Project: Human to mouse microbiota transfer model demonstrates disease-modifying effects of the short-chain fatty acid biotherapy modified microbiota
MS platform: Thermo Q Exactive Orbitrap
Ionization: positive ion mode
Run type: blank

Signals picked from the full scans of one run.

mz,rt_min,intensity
270.1816,20.29,7.5e4
212.1124,20.30,1.8e5
122.9701,20.30,9.0e4
292.1522,20.30,8.2e4
121.9664,20.30,7.8e4
340.3396,20.32,1.9e5
122.0814,20.33,9.0e4
159.1131,20.33,7.8e4
180.8951,20.33,7.5e4
318.9014,20.35,8.8e4
250.1892,20.35,8.8e4
180.1031,20.37,8.3e4
204.0985,20.37,7.5e4
173.1290,20.38,9.1e4
102.1279,20.38,9.0e4
293.2344,20.38,8.6e4
128.1072,20.38,8.3e4
257.9214,20.38,7.4e4
212.0789,20.40,1.9e5
300.1682,20.40,1.0e5
121.0400,20.40,7.5e4
357.2833,20.40,7.4e4
319.2060,20.41,1.1e5
149.1177,20.41,8.2e4
374.8572,20.41,7.7e4
195.0659,20.43,8.4e4
189.1720,20.43,7.7e4
86.0966,20.45,1.0e5
299.7134,20.45,9.9e4
392.8567,20.45,8.6e4
121.9734,20.45,8.4e4
212.0556,20.46,1.1e5
340.8301,20.46,8.7e4
129.1026,20.46,8.1e4
359.2345,20.48,2.4e5
152.1279,20.48,1.4e5
176.0921,20.48,7.4e4
340.2037,20.49,1.6e5
136.0972,20.51,8.6e4
144.1023,20.51,8.6e4
340.0956,20.51,8.2e4
340.8045,20.53,1.3e5
434.8135,20.53,8.7e4
348.2576,20.53,8.7e4
291.1636,20.53,7.8e4
261.9466,20.53,7.7e4
225.0215,20.53,7.5e4
242.1868,20.54,1.0e5
204.0875,20.54,9.6e4
139.0126,20.54,7.6e4
171.1208,20.54,7.4e4
111.0443,20.56,1.1e5
188.0923,20.56,9.2e4
313.1760,20.56,7.6e4
132.0659,20.58,1.4e5
252.9164,20.58,9.9e4
122.5474,20.58,9.7e4
178.1087,20.58,8.9e4
233.1396,20.58,7.9e4
152.1131,20.59,1.5e5
273.2012,20.59,1.1e5
142.1229,20.59,9.4e4
300.9048,20.59,8.0e4
177.0873,20.59,7.8e4
454.3813,20.59,7.8e4
282.1575,20.59,7.6e4
326.2082,20.59,7.4e4
94.0453,20.61,2.6e5
158.6339,20.61,1.6e5
293.1814,20.61,9.9e4
111.0396,20.61,9.7e4
147.1209,20.61,9.5e4
175.1447,20.62,2.4e5
197.1292,20.62,1.0e5
332.2587,20.62,1.0e5
213.1237,20.62,8.7e4
120.0658,20.62,8.6e4
260.0018,20.62,8.5e4
239.1498,20.64,1.0e5
256.1657,20.64,1.0e5
177.0551,20.64,8.4e4
114.0664,20.64,7.6e4
147.1629,20.66,1.0e5
210.1127,20.66,8.3e4
396.2187,20.66,7.6e4
212.1342,20.67,1.9e5
340.3156,20.67,1.3e5
212.1763,20.67,1.2e5
453.2399,20.67,9.5e4
340.1918,20.69,2.3e5
212.0625,20.69,1.9e5
227.1393,20.69,9.0e4
117.0661,20.69,8.8e4
256.8871,20.69,8.6e4
185.1403,20.70,1.9e5
212.1230,20.70,1.2e5
149.1178,20.70,9.2e4
383.2176,20.70,9.0e4
254.1027,20.70,7.5e4
250.1892,20.74,1.1e5
